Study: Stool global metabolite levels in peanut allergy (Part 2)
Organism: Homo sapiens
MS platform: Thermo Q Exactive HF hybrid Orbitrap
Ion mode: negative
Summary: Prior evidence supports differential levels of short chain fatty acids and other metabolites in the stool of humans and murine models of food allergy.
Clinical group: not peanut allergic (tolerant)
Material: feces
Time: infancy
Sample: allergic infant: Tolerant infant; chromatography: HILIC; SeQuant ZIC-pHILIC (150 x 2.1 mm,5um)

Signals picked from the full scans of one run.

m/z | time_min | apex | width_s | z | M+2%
101.0234 | 6.88 | 1.2e5 | 11 | - | -
130.0865 | 6.88 | 9.5e4 | 20 | - | -
103.0390 | 6.88 | 7.7e4 | 25 | - | -
413.2799 | 6.88 | 5.8e4 | 28 | - | -
87.0077 | 6.88 | 5.7e4 | 36 | - | -
736.2242 | 6.88 | 5.7e4 | 22 | 1 | -
150.0554 | 6.88 | 5.6e4 | 23 | - | -
76.9689 | 6.88 | 5.4e4 | 28 | - | -
94.9964 | 6.88 | 3.9e4 | 13 | - | -
137.0236 | 6.88 | 3.5e4 | 18 | - | -
157.0863 | 6.88 | 3.4e4 | 11 | - | -
107.8812 | 6.88 | 2.9e4 | 17 | - | -
251.1124 | 6.88 | 2.8e4 | 9 | - | -
111.0191 | 6.91 | 8.1e4 | 17 | - | -
96.9762 | 6.91 | 5.7e4 | 17 | - | -
114.9353 | 6.91 | 4.9e4 | 22 | - | -
80.9640 | 6.91 | 4.4e4 | 8 | - | -
114.0551 | 6.91 | 3.9e4 | 9 | - | -
175.0971 | 6.91 | 3.6e4 | 19 | - | -
324.0233 | 6.91 | 3.6e4 | 8 | - | -
102.0551 | 6.91 | 3.6e4 | 14 | - | -
99.0077 | 6.91 | 3.3e4 | 20 | - | -
125.8993 | 6.91 | 3.1e4 | 14 | - | -
105.9350 | 6.91 | 3.1e4 | 11 | - | -
95.9789 | 6.94 | 5.9e4 | 34 | - | -
91.0376 | 6.94 | 4.7e4 | 14 | - | -
245.1394 | 6.94 | 4.3e4 | 30 | - | -
92.0244 | 6.94 | 4.2e4 | 9 | - | -
91.0541 | 6.94 | 3.5e4 | 14 | - | -
131.0534 | 6.94 | 3.0e4 | 8 | - | -
126.0552 | 6.94 | 2.8e4 | 9 | - | -
535.0974 | 6.96 | 9.6e4 | 20 | - | -
103.9980 | 6.96 | 5.3e4 | 22 | - | -
74.9896 | 6.96 | 5.2e4 | 11 | - | -
377.0402 | 6.96 | 4.2e4 | 8 | - | -
161.0811 | 6.96 | 4.0e4 | 17 | - | -
128.0345 | 6.96 | 3.5e4 | 14 | - | -
83.0126 | 6.96 | 3.3e4 | 12 | - | -
735.2200 | 6.99 | 1.6e5 | 34 | - | -
160.0609 | 6.99 | 1.0e5 | 25 | - | -
